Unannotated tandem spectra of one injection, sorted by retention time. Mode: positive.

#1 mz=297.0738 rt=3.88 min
97.1020 : 241, 124.1113 : 154, 127.1110 : 101, 152.9543 : 201, 163.0639 : 168, 167.0448 : 154, 185.0382 : 221, 197.0601 : 208, 215.0249 : 154, 237.1101 : 228
247.0216 : 154, 253.0959 : 174, 274.0720 : 201, 275.0619 : 114, 281.1594 : 148, 295.1264 : 67, 295.1503 : 161, 297.0776 : 999

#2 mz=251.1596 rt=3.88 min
117.0767 : 212, 126.9853 : 150, 127.1200 : 345, 146.0468 : 212, 146.9941 : 186, 147.1173 : 265, 154.0029 : 318, 167.0165 : 195, 179.0385 : 150, 184.0886 : 239
216.9742 : 133, 232.0439 : 168, 233.1130 : 292, 233.1586 : 230, 251.1612 : 999

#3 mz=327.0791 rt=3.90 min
144.0467 : 229, 169.0950 : 144, 174.0668 : 196, 181.0911 : 176, 182.9611 : 170, 183.0706 : 274, 185.0141 : 137, 191.1150 : 176, 201.0781 : 163, 202.0849 : 131
219.0906 : 379, 222.0909 : 202, 228.0932 : 170, 236.0689 : 242, 237.0920 : 274, 238.0999 : 202, 256.1086 : 137, 267.1503 : 183, 273.0282 : 150, 274.8510 : 144
291.0621 : 163, 292.0591 : 157, 305.0168 : 235, 307.1840 : 157, 309.0732 : 144, 311.1056 : 157, 318.9489 : 150, 327.0766 : 999

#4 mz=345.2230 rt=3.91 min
82.9908 : 207, 121.0994 : 134, 132.1033 : 195, 147.1151 : 110, 191.0187 : 219, 200.1335 : 73, 201.0840 : 104, 203.1309 : 231, 207.9962 : 177, 209.1178 : 158
210.1414 : 85, 219.0925 : 128, 219.1624 : 116, 233.0798 : 244, 237.0429 : 158, 237.1025 : 262, 255.1153 : 171, 298.1692 : 116, 303.1138 : 116, 309.0623 : 286
310.9160 : 122, 327.0811 : 560, 327.1887 : 152, 328.0862 : 262, 329.0596 : 140, 343.0017 : 110, 343.0568 : 183, 345.2253 : 999

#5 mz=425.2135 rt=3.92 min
121.1037 : 122, 151.0418 : 131, 173.1352 : 108, 174.0641 : 90, 177.1040 : 136, 183.1011 : 95, 190.1250 : 86, 193.0884 : 113, 195.0997 : 118, 197.1329 : 145
209.1148 : 90, 213.1223 : 154, 223.1753 : 113, 236.1054 : 86, 241.1041 : 113, 253.1953 : 136, 274.1084 : 90, 313.1584 : 113, 315.1615 : 81, 351.2158 : 149
363.2147 : 77, 377.2037 : 95, 407.1191 : 77, 410.1303 : 199, 422.8017 : 59, 423.1921 : 172, 423.2604 : 68, 425.2164 : 999

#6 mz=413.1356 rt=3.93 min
142.9396 : 999, 144.9347 : 282, 145.1001 : 221, 145.1553 : 145, 149.0950 : 234, 160.9485 : 207, 185.1277 : 186, 199.1513 : 138, 213.1700 : 172, 217.0799 : 193
223.1336 : 227, 253.1959 : 234, 255.1214 : 207, 271.2130 : 303, 279.1628 : 186, 292.1985 : 193, 295.1608 : 269, 295.1950 : 179, 297.2240 : 158, 300.1736 : 186
319.0945 : 158, 378.2410 : 158, 381.2136 : 138, 381.2991 : 172, 394.2358 : 152, 396.2035 : 145, 411.1541 : 262, 413.1393 : 379

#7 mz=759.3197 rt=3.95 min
109.1001 : 141, 172.1250 : 112, 175.1533 : 92, 177.1302 : 115, 197.1355 : 128, 227.1763 : 118, 253.1939 : 112, 254.1993 : 95, 271.2011 : 230, 272.2019 : 128
273.2251 : 95, 288.2282 : 122, 293.1885 : 894, 294.1913 : 174, 311.1977 : 999, 312.2034 : 200, 313.2308 : 92, 329.2097 : 181, 335.2082 : 102, 391.1539 : 89
484.1035 : 95, 485.1688 : 105, 563.3853 : 556, 564.3856 : 145, 581.3969 : 112, 627.2771 : 168, 670.5643 : 122, 735.7216 : 115

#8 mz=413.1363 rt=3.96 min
95.0873 : 118, 107.0876 : 153, 133.0822 : 143, 142.9393 : 999, 142.9671 : 143, 144.9273 : 138, 160.9484 : 231, 178.9638 : 98, 207.1178 : 98, 211.1265 : 98
223.0976 : 162, 232.1195 : 103, 253.1935 : 157, 254.2035 : 103, 271.2029 : 143, 272.2128 : 443, 313.1561 : 113, 317.1723 : 128, 321.1820 : 108, 345.1805 : 123
359.1946 : 133, 370.2618 : 118, 372.1880 : 123, 393.2632 : 118, 399.3884 : 133, 411.1103 : 118, 411.2096 : 98, 413.1376 : 290

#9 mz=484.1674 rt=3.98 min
172.9412 : 325, 190.9510 : 256, 196.9480 : 144, 213.9701 : 228, 231.9768 : 135, 253.2050 : 158, 323.1299 : 135, 327.1661 : 167, 345.1715 : 135, 347.1774 : 135
380.1598 : 158, 425.1357 : 135, 430.1707 : 139, 443.1400 : 999, 443.4144 : 167, 447.1902 : 190, 449.1679 : 144, 449.2537 : 167, 459.1169 : 246, 461.1183 : 149
461.1494 : 372, 464.1573 : 135, 465.2821 : 172, 466.1526 : 172, 466.1932 : 139, 482.1654 : 270, 482.3128 : 139, 484.1703 : 181

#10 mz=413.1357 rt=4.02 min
142.9389 : 999, 144.9375 : 127, 150.0472 : 174, 160.1172 : 148, 160.9499 : 259, 163.0867 : 243, 173.1534 : 169, 206.1303 : 164, 227.1705 : 116, 233.1581 : 127
253.1938 : 159, 256.1306 : 143, 271.2062 : 169, 290.1797 : 116, 300.1286 : 127, 305.1450 : 185, 311.0525 : 137, 327.1629 : 180, 333.2169 : 116, 351.2043 : 148
352.1293 : 132, 353.1552 : 148, 354.1364 : 127, 377.2343 : 127, 411.2192 : 153, 411.2303 : 137, 411.2814 : 153, 413.1406 : 211

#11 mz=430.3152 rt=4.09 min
85.0280 : 63, 103.0725 : 28, 107.0840 : 55, 121.0884 : 27, 121.1045 : 38, 123.1129 : 72, 127.1067 : 26, 129.0539 : 25, 135.1072 : 24, 142.9401 : 46
145.0512 : 104, 146.0517 : 26, 149.0950 : 27, 152.1508 : 27, 155.0707 : 59, 173.0566 : 28, 186.1154 : 25, 192.1818 : 25, 202.0876 : 25, 227.1292 : 28
236.0810 : 26, 253.1943 : 56, 254.2016 : 27, 271.2081 : 25, 272.2290 : 28, 413.1432 : 59, 428.2016 : 28, 430.3175 : 999

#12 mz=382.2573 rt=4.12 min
85.0388 : 133, 99.0765 : 89, 105.0696 : 113, 107.0470 : 210, 109.0546 : 121, 123.0423 : 113, 133.1055 : 113, 139.0735 : 101, 141.0485 : 97, 144.1136 : 89
157.0804 : 138, 163.1532 : 97, 175.1458 : 105, 177.1360 : 129, 189.1624 : 105, 199.1543 : 129, 203.1452 : 97, 209.0771 : 97, 220.1276 : 89, 253.1376 : 146
255.0995 : 113, 277.0841 : 93, 283.2541 : 93, 330.0805 : 113, 363.1354 : 101, 365.2827 : 101, 380.1610 : 105, 382.2609 : 999

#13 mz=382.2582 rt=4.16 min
99.0803 : 94, 121.1015 : 184, 123.0355 : 81, 127.1156 : 112, 139.0404 : 103, 144.0967 : 97, 153.0923 : 84, 167.0707 : 103, 167.1505 : 134, 168.0735 : 81
183.0957 : 56, 184.0698 : 62, 189.1131 : 103, 194.9080 : 97, 195.1666 : 103, 200.9850 : 62, 211.0863 : 78, 230.0703 : 62, 233.2378 : 62, 237.0550 : 75
255.0546 : 97, 255.0896 : 75, 265.0774 : 59, 265.1649 : 62, 271.1490 : 62, 325.1886 : 75, 365.9067 : 62, 382.2581 : 999

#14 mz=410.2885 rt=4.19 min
85.0276 : 133, 103.0461 : 95, 109.1022 : 103, 123.0420 : 129, 139.1107 : 125, 142.9386 : 273, 172.1224 : 95, 181.0533 : 95, 189.1614 : 125, 193.1546 : 110
213.1663 : 140, 222.9014 : 122, 246.1425 : 103, 249.1165 : 122, 251.1227 : 118, 257.1706 : 110, 267.0977 : 114, 274.2229 : 99, 279.1692 : 133, 281.1625 : 99
314.2356 : 175, 333.2132 : 175, 355.8661 : 99, 363.1384 : 125, 371.1899 : 171, 393.2870 : 129, 408.2716 : 152, 410.2899 : 999

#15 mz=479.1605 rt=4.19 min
155.0673 : 365, 170.9018 : 408, 173.1132 : 365, 184.1020 : 354, 189.1129 : 387, 190.9523 : 333, 192.1595 : 365, 208.9575 : 354, 209.0829 : 387, 213.1163 : 376
255.8692 : 473, 276.8747 : 398, 279.2591 : 344, 350.9468 : 440, 365.2030 : 398, 409.1625 : 344, 423.2723 : 451, 431.1671 : 344, 441.2258 : 344, 443.1355 : 483
445.0850 : 354, 445.1556 : 999, 461.1037 : 333, 461.1488 : 709, 463.1637 : 719, 464.1835 : 365, 469.2472 : 354, 479.1646 : 881

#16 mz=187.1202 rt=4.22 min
98.0678 : 165, 128.0803 : 40, 129.0490 : 106, 170.9771 : 139, 187.1212 : 999

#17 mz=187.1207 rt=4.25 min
147.1172 : 119, 187.1198 : 999

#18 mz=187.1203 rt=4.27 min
109.0649 : 148, 109.1045 : 69, 136.0812 : 111, 144.0275 : 97, 187.1214 : 999

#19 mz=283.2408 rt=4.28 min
95.0864 : 231, 105.0695 : 194, 121.1015 : 194, 131.0867 : 224, 133.1010 : 201, 135.1141 : 283, 145.0954 : 231, 159.1125 : 186, 173.1358 : 201, 177.0881 : 336
183.0984 : 201, 188.1613 : 186, 201.1630 : 216, 203.1791 : 298, 212.9160 : 253, 213.1660 : 268, 219.1339 : 231, 220.1422 : 194, 220.9703 : 276, 223.1128 : 224
230.1369 : 194, 232.9915 : 194, 241.2032 : 261, 247.0654 : 261, 264.1121 : 194, 273.0840 : 216, 273.2354 : 291, 283.2420 : 999

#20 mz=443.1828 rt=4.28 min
76.0417 : 330, 93.0786 : 277, 142.9388 : 999, 143.9438 : 232, 163.0716 : 250, 173.1326 : 232, 181.0856 : 294, 195.0999 : 214, 215.0893 : 259, 220.1747 : 214
223.0623 : 214, 223.1337 : 303, 239.1169 : 232, 241.2032 : 259, 247.0622 : 241, 249.1922 : 205, 264.0765 : 223, 268.9597 : 205, 283.1298 : 312, 329.1691 : 205
375.1952 : 339, 380.9804 : 268, 389.2066 : 214, 414.0356 : 241, 417.2186 : 366, 427.0630 : 357, 441.2623 : 419, 443.1847 : 500

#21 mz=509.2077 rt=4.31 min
145.1073 : 140, 172.9465 : 157, 189.1733 : 135, 201.1600 : 144, 213.1513 : 135, 253.1948 : 157, 257.2234 : 131, 283.1062 : 183, 283.2440 : 314, 285.2581 : 131
293.2034 : 161, 295.1542 : 135, 301.2590 : 153, 312.1071 : 135, 317.2010 : 144, 364.1146 : 183, 393.1347 : 153, 408.1724 : 196, 424.0350 : 135, 455.1706 : 179
456.1865 : 144, 473.1882 : 393, 474.1889 : 201, 491.2026 : 441, 492.2033 : 301, 502.8471 : 179, 507.2555 : 131, 509.2134 : 999

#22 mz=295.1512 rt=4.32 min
105.0715 : 196, 116.0125 : 203, 116.9862 : 115, 121.0992 : 122, 178.0911 : 203, 183.0982 : 155, 208.1079 : 162, 219.1709 : 128, 234.1235 : 108, 245.1001 : 162
245.1562 : 203, 257.8929 : 331, 270.0939 : 67, 273.2253 : 128, 274.1115 : 209, 277.1068 : 101, 279.1427 : 209, 283.0525 : 88, 295.1545 : 999

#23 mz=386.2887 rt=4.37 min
85.0266 : 73, 93.0824 : 56, 95.0855 : 58, 121.1015 : 46, 123.1150 : 61, 129.0833 : 50, 147.1149 : 54, 175.0217 : 75, 175.1166 : 54, 196.1025 : 65
206.1619 : 56, 220.0535 : 60, 225.1580 : 46, 226.9845 : 61, 228.1983 : 54, 233.1100 : 52, 252.7761 : 46, 261.8675 : 83, 266.9612 : 65, 268.0524 : 48
273.2155 : 46, 312.2198 : 48, 353.1928 : 48, 365.8495 : 61, 367.2504 : 90, 384.2695 : 135, 384.7444 : 54, 386.2909 : 999

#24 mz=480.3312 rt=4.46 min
112.0761 : 218, 172.9435 : 235, 190.0646 : 260, 190.9558 : 201, 199.0978 : 252, 200.0938 : 227, 208.9650 : 285, 214.0828 : 218, 229.1409 : 302, 233.1708 : 277
242.0792 : 227, 244.1658 : 201, 282.9923 : 302, 311.1651 : 243, 327.1667 : 227, 380.8442 : 243, 392.8294 : 260, 407.1673 : 285, 417.8451 : 260, 418.2238 : 243
425.0829 : 386, 425.1348 : 235, 428.8425 : 269, 445.1446 : 311, 447.1549 : 302, 465.1633 : 235, 466.8823 : 218, 480.3362 : 999

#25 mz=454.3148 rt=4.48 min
91.0491 : 52, 99.1060 : 41, 107.0876 : 44, 119.0869 : 67, 120.0876 : 49, 131.0819 : 50, 137.0971 : 56, 144.0968 : 52, 145.1047 : 44, 161.0938 : 94
162.1013 : 66, 193.0798 : 47, 215.1791 : 205, 219.0971 : 55, 229.1888 : 42, 246.1611 : 44, 251.1982 : 146, 257.0491 : 47, 257.1896 : 56, 263.1384 : 45
301.0467 : 41, 337.1251 : 41, 391.2201 : 44, 403.2621 : 42, 413.1802 : 42, 423.1983 : 44, 452.3131 : 110, 454.3157 : 999

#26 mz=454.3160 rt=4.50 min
85.0294 : 67, 99.0815 : 93, 117.0960 : 95, 119.0807 : 70, 121.0991 : 72, 142.9395 : 124, 144.1031 : 170, 144.1229 : 67, 145.0551 : 72, 145.1071 : 65
171.1180 : 80, 173.1297 : 77, 195.0968 : 72, 213.1628 : 75, 233.1915 : 67, 239.0888 : 77, 243.1677 : 70, 251.2046 : 62, 263.1223 : 80, 268.1336 : 59
293.1350 : 65, 355.1901 : 70, 373.2184 : 132, 405.1160 : 98, 415.1786 : 77, 439.2391 : 65, 452.2940 : 70, 454.3179 : 999

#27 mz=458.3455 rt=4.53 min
85.0258 : 466, 95.0835 : 500, 137.1331 : 316, 142.9379 : 999, 145.0486 : 483, 177.0562 : 466, 187.1463 : 266, 214.1148 : 383, 217.1385 : 366, 219.0943 : 533
219.2223 : 416, 227.1255 : 433, 242.1162 : 333, 243.1430 : 316, 255.2135 : 533, 256.1975 : 333, 281.2261 : 433, 292.1711 : 316, 297.2367 : 433, 331.1119 : 483
342.2198 : 483, 348.0467 : 266, 396.8219 : 333, 410.7958 : 416, 411.2238 : 316, 425.1388 : 400, 441.1565 : 466, 456.3326 : 666

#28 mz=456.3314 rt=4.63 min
85.0267 : 22, 93.0688 : 18, 99.0803 : 76, 100.0878 : 19, 113.0627 : 20, 119.0870 : 22, 121.0996 : 33, 122.0960 : 22, 133.1041 : 20, 144.1025 : 20
145.0504 : 73, 147.0833 : 26, 149.0607 : 19, 149.1361 : 20, 179.0890 : 21, 179.1503 : 24, 182.1669 : 26, 193.1656 : 24, 217.1950 : 36, 230.9589 : 19
231.1648 : 20, 235.2082 : 34, 253.2150 : 24, 254.1931 : 21, 399.2690 : 20, 413.2693 : 19, 439.2223 : 24, 456.3309 : 999

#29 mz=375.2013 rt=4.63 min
85.0276 : 156, 113.0606 : 999, 114.0623 : 132, 155.0945 : 156, 155.1441 : 161, 159.1182 : 132, 194.1216 : 156, 211.0860 : 127, 229.1134 : 136, 239.1627 : 156
240.2356 : 161, 241.1996 : 146, 263.0884 : 151, 265.1277 : 127, 283.1494 : 156, 315.2105 : 151, 320.0872 : 136, 320.1549 : 132, 337.0977 : 205, 355.1152 : 517
356.1176 : 200, 357.1158 : 136, 358.1310 : 117, 372.0842 : 117, 372.2802 : 127, 373.1162 : 210, 373.2770 : 166, 375.2003 : 132

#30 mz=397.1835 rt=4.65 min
113.0612 : 71, 127.0794 : 75, 129.0649 : 75, 144.0367 : 48, 187.1461 : 48, 204.1250 : 38, 205.0907 : 60, 238.1043 : 56, 247.1243 : 63, 252.2124 : 42
255.0732 : 61, 275.2234 : 52, 282.2386 : 50, 311.1434 : 38, 318.2849 : 81, 319.1187 : 61, 319.2753 : 63, 338.3070 : 38, 342.8901 : 40, 351.1666 : 42
351.8162 : 60, 355.1122 : 46, 360.1198 : 58, 381.2128 : 38, 385.2048 : 38, 393.1563 : 36, 395.2440 : 38, 397.1828 : 999

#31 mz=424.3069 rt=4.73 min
93.0688 : 171, 97.0627 : 105, 111.0454 : 142, 119.0849 : 113, 133.1007 : 105, 147.1172 : 121, 164.1107 : 109, 165.0867 : 117, 165.1296 : 105, 167.0654 : 100
177.0932 : 100, 184.1291 : 159, 205.1593 : 113, 217.1980 : 142, 221.1151 : 113, 245.1834 : 130, 246.1956 : 105, 247.1152 : 109, 263.1999 : 125, 264.1960 : 105
273.1034 : 167, 277.1499 : 180, 296.9423 : 121, 309.1797 : 113, 331.1952 : 105, 367.1799 : 109, 388.0912 : 113, 424.3075 : 999

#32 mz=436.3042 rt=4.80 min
92.0628 : 204, 95.0891 : 158, 119.0781 : 204, 159.1217 : 143, 161.0961 : 122, 162.0961 : 138, 171.1099 : 122, 175.1504 : 87, 177.1274 : 127, 200.2342 : 148
203.1444 : 92, 209.0797 : 117, 223.1538 : 112, 268.1495 : 127, 275.1869 : 173, 276.2053 : 97, 303.8830 : 133, 307.8744 : 102, 319.1825 : 107, 320.8712 : 97
349.0759 : 133, 359.2319 : 107, 370.7980 : 148, 371.1164 : 138, 399.2805 : 158, 416.2458 : 148, 421.3277 : 143, 436.3070 : 999

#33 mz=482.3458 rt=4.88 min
99.0802 : 100, 109.0981 : 81, 129.1216 : 89, 137.1307 : 78, 138.1307 : 89, 144.1014 : 137, 145.0448 : 115, 147.1175 : 89, 148.0971 : 104, 165.0866 : 92
175.1612 : 111, 181.1229 : 78, 187.1081 : 92, 195.1386 : 96, 241.0946 : 85, 243.2298 : 89, 256.2166 : 81, 297.1139 : 111, 343.1966 : 85, 357.0768 : 89
362.1220 : 89, 370.2543 : 100, 375.8778 : 89, 380.3504 : 92, 383.3469 : 111, 394.9950 : 133, 434.8470 : 126, 482.3480 : 999

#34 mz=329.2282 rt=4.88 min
150.1057 : 146, 151.1126 : 97, 174.9873 : 112, 175.1454 : 34, 176.9846 : 54, 177.0031 : 161, 237.1774 : 180, 245.1468 : 117, 253.0134 : 102, 266.8862 : 68
271.9954 : 132, 272.2517 : 112, 273.1165 : 97, 273.1923 : 122, 286.9118 : 44, 289.1052 : 68, 294.8971 : 132, 299.1529 : 112, 303.1826 : 102, 311.2702 : 141
311.8642 : 156, 312.2019 : 83, 312.9308 : 88, 313.2972 : 78, 315.2531 : 83, 329.2296 : 999

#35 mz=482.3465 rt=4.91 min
95.0835 : 254, 99.0724 : 237, 110.1052 : 197, 141.0341 : 319, 155.0303 : 164, 158.9703 : 229, 190.9537 : 197, 219.1741 : 164, 234.0718 : 270, 243.2021 : 237
265.1073 : 246, 277.1866 : 311, 287.0818 : 270, 299.1601 : 328, 312.1073 : 197, 313.3751 : 221, 326.1446 : 213, 329.9246 : 237, 431.2834 : 188, 434.5194 : 205
445.1611 : 172, 447.2729 : 221, 450.3781 : 205, 454.9838 : 229, 458.8319 : 262, 479.2963 : 311, 479.7106 : 237, 482.3429 : 999

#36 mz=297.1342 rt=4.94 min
83.0869 : 179, 95.0914 : 191, 130.0627 : 162, 132.8804 : 98, 133.0632 : 999, 134.0672 : 185, 169.1208 : 139, 195.1389 : 173, 203.0259 : 139, 207.0552 : 121
225.1343 : 87, 232.1776 : 214, 233.2135 : 104, 238.1141 : 81, 251.1578 : 104, 267.0265 : 98, 277.2265 : 150, 278.2886 : 110, 279.9121 : 196, 295.1917 : 81
297.1339 : 139

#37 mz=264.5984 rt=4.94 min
98.9773 : 238, 116.9842 : 178, 133.0659 : 999, 134.0676 : 172, 135.0823 : 172, 143.0040 : 166, 149.0173 : 125, 169.0354 : 196, 173.0148 : 155, 191.0186 : 149
193.0470 : 190, 195.0221 : 131, 203.0259 : 155, 203.1734 : 125, 207.0122 : 119, 212.9219 : 196, 217.0067 : 125, 221.0444 : 149, 236.9999 : 309, 243.0998 : 178
247.0122 : 149, 251.0614 : 137, 252.0707 : 149, 253.0928 : 214, 254.0983 : 196, 255.7199 : 190, 259.0779 : 149, 262.0836 : 202

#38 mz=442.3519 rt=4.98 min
85.0350 : 127, 127.1110 : 117, 144.1014 : 66, 149.1338 : 74, 171.1780 : 89, 175.1455 : 86, 179.1371 : 74, 217.8110 : 61, 227.1344 : 74, 244.9131 : 64
246.2457 : 74, 269.1734 : 92, 272.1729 : 66, 279.9751 : 71, 284.1256 : 66, 285.8267 : 84, 289.1493 : 86, 299.1805 : 66, 318.0669 : 69, 340.3177 : 150
357.2387 : 84, 387.2090 : 64, 396.8654 : 84, 439.3190 : 122, 440.2671 : 66, 440.3250 : 114, 440.7640 : 86, 442.3516 : 999

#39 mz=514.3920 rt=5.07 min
107.0714 : 265, 125.1275 : 187, 131.1063 : 578, 147.1223 : 164, 166.0530 : 203, 179.1400 : 195, 182.1190 : 226, 189.0256 : 180, 189.1461 : 172, 203.0401 : 187
251.1358 : 164, 251.9665 : 219, 305.2287 : 180, 320.1735 : 258, 322.1542 : 242, 323.2991 : 180, 331.1921 : 172, 376.1102 : 180, 381.9335 : 195, 429.1770 : 172
431.7512 : 242, 437.3430 : 226, 438.7560 : 242, 476.2931 : 265, 497.2989 : 336, 497.3739 : 390, 512.0261 : 226, 514.3994 : 999

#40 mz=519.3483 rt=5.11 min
95.0078 : 137, 186.9885 : 97, 203.9831 : 80, 209.1058 : 77, 225.0953 : 93, 227.1166 : 87, 273.1827 : 97, 308.9244 : 110, 320.9969 : 83, 323.1377 : 110
352.9833 : 83, 365.1643 : 77, 380.8093 : 80, 382.9419 : 143, 393.2163 : 90, 411.0099 : 107, 441.3373 : 103, 443.3142 : 97, 471.4763 : 113, 473.2466 : 93
498.5040 : 100, 501.3168 : 93, 502.1241 : 83, 503.3387 : 80, 517.2231 : 87, 517.2733 : 90, 517.3342 : 93, 519.3480 : 999

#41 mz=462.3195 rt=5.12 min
95.0874 : 219, 99.0863 : 242, 107.0960 : 211, 125.0605 : 297, 144.1063 : 265, 171.1025 : 219, 177.1649 : 211, 188.1148 : 242, 199.1119 : 258, 230.1489 : 211
245.1128 : 234, 258.1394 : 242, 273.1690 : 219, 277.1534 : 234, 282.8349 : 234, 289.1800 : 226, 319.2266 : 234, 331.1773 : 250, 360.2452 : 203, 397.2211 : 320
403.2431 : 375, 407.9915 : 234, 415.1262 : 226, 416.2225 : 242, 417.8411 : 242, 443.2678 : 226, 458.4225 : 328, 462.3217 : 999

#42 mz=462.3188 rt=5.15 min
93.0673 : 210, 95.0875 : 242, 99.0467 : 242, 145.1027 : 226, 161.1321 : 242, 164.0753 : 258, 171.1131 : 218, 179.0548 : 338, 189.1157 : 395, 217.1285 : 282
227.1272 : 362, 227.1573 : 218, 241.1477 : 290, 245.1395 : 483, 246.1415 : 346, 253.0963 : 242, 273.0875 : 258, 273.1706 : 669, 274.1763 : 218, 283.2071 : 226
433.2339 : 218, 443.2654 : 508, 444.2669 : 306, 445.1447 : 290, 445.2750 : 218, 456.2126 : 226, 460.2198 : 218, 462.3222 : 999

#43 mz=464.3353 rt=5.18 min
83.0525 : 78, 85.0260 : 56, 93.0729 : 139, 107.0873 : 127, 119.0829 : 60, 147.1151 : 60, 149.0976 : 64, 171.1184 : 115, 189.1681 : 58, 201.1773 : 58
207.1470 : 56, 211.1531 : 56, 285.2148 : 58, 288.8689 : 68, 291.1632 : 90, 303.2571 : 56, 314.8720 : 74, 320.8653 : 66, 321.0401 : 56, 332.0408 : 62
370.3126 : 68, 375.8709 : 74, 408.5030 : 80, 419.0188 : 60, 441.1078 : 64, 461.3123 : 111, 462.3314 : 82, 464.3373 : 999

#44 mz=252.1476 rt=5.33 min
97.0648 : 42, 112.9909 : 47, 151.0247 : 37, 165.0408 : 29, 171.0245 : 44, 171.1183 : 32, 173.0514 : 40, 174.0962 : 52, 174.1719 : 16, 193.0691 : 32
202.1075 : 56, 203.1131 : 208, 209.0673 : 48, 211.0980 : 45, 211.9524 : 47, 223.0872 : 61, 230.0825 : 42, 231.0950 : 90, 231.1265 : 47, 232.0987 : 31
232.1351 : 40, 235.1121 : 31, 235.2006 : 34, 247.0873 : 31, 249.1034 : 81, 252.1492 : 999

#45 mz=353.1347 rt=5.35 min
98.0958 : 165, 138.0983 : 126, 161.1322 : 121, 230.1795 : 71, 265.1752 : 99, 268.1345 : 104, 275.1485 : 115, 301.2068 : 170, 317.1911 : 176, 350.1461 : 77
351.2179 : 154, 353.1358 : 999

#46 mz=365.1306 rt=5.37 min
200.9714 : 172, 215.0373 : 172, 221.1544 : 273, 223.1639 : 164, 239.1288 : 476, 240.1348 : 187, 242.1325 : 164, 250.0644 : 195, 255.1221 : 273, 257.1423 : 843
258.1447 : 250, 259.0880 : 265, 265.0359 : 187, 275.1556 : 882, 275.3205 : 180, 276.1586 : 343, 293.1344 : 172, 293.1654 : 281, 294.1565 : 180, 309.3033 : 273
311.1721 : 172, 320.1456 : 265, 327.2973 : 180, 338.1181 : 203, 347.1242 : 265, 349.2526 : 195, 363.3317 : 195, 365.1325 : 999

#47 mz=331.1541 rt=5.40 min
105.0320 : 76, 148.9881 : 443, 149.0611 : 999, 150.0630 : 100, 150.0990 : 78, 166.9913 : 41, 167.0094 : 96, 197.0161 : 64, 253.1126 : 53, 268.2639 : 154
269.2587 : 119, 269.3296 : 57, 316.1141 : 49, 318.1072 : 53, 322.1263 : 53, 329.2513 : 92, 329.3147 : 92, 331.1550 : 224

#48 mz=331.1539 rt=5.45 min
129.0763 : 241, 140.9607 : 301, 148.9862 : 999, 149.0600 : 422, 150.9828 : 164, 157.0800 : 164, 166.9963 : 207, 168.9936 : 181, 268.2621 : 577, 278.2763 : 284
288.1138 : 181, 296.2905 : 164, 312.9201 : 172, 314.3036 : 241, 329.1505 : 198, 329.1868 : 181, 329.2380 : 215, 329.3165 : 258, 329.3571 : 224, 331.1534 : 491

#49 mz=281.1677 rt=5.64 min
104.0350 : 45, 115.0044 : 66, 145.0640 : 57, 150.9903 : 61, 151.0230 : 56, 154.0745 : 59, 165.0867 : 65, 173.0512 : 43, 173.0800 : 50, 174.0894 : 185
191.0583 : 99, 192.0629 : 47, 194.1024 : 49, 203.1122 : 144, 205.1537 : 41, 223.1275 : 77, 231.0896 : 84, 231.1165 : 66, 232.1312 : 88, 233.1007 : 61
233.1433 : 70, 249.1019 : 72, 249.1857 : 45, 255.0608 : 38, 260.1446 : 65, 263.2019 : 43, 267.1173 : 43, 281.1702 : 999

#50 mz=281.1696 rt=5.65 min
95.0893 : 43, 151.0294 : 61, 153.0578 : 50, 173.0853 : 48, 174.0534 : 43, 174.0894 : 265, 185.1005 : 57, 189.1239 : 50, 191.0574 : 91, 194.1079 : 45
203.1127 : 127, 204.1082 : 63, 205.0869 : 72, 205.1137 : 54, 205.7674 : 47, 209.0722 : 75, 223.0859 : 50, 231.0889 : 55, 232.1311 : 104, 248.0929 : 54
249.0989 : 82, 252.1495 : 59, 259.1128 : 50, 260.1525 : 48, 263.1074 : 57, 263.1612 : 47, 263.9016 : 55, 281.1692 : 999

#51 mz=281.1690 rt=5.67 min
123.1169 : 47, 145.0673 : 52, 170.8495 : 56, 173.0464 : 55, 174.0902 : 84, 176.0873 : 59, 183.0629 : 44, 183.0871 : 55, 184.9349 : 47, 187.0969 : 46
202.1012 : 47, 203.1120 : 84, 209.0691 : 62, 213.8842 : 52, 223.1241 : 58, 230.0728 : 47, 231.0917 : 102, 231.1236 : 59, 232.1314 : 52, 249.0727 : 44
249.1031 : 78, 251.1034 : 46, 252.1533 : 53, 260.1455 : 77, 262.1183 : 44, 265.0962 : 46, 269.9331 : 46, 281.1696 : 999

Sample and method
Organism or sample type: Homo sapiens
Instrument: maXis
Preparation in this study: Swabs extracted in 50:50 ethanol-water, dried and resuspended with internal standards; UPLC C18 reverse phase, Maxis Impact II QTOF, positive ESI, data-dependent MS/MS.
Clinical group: healthy
Material: skin swab, armpit
Method: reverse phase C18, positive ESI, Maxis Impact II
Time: Week 7
Dataset: Lululemon clothes study
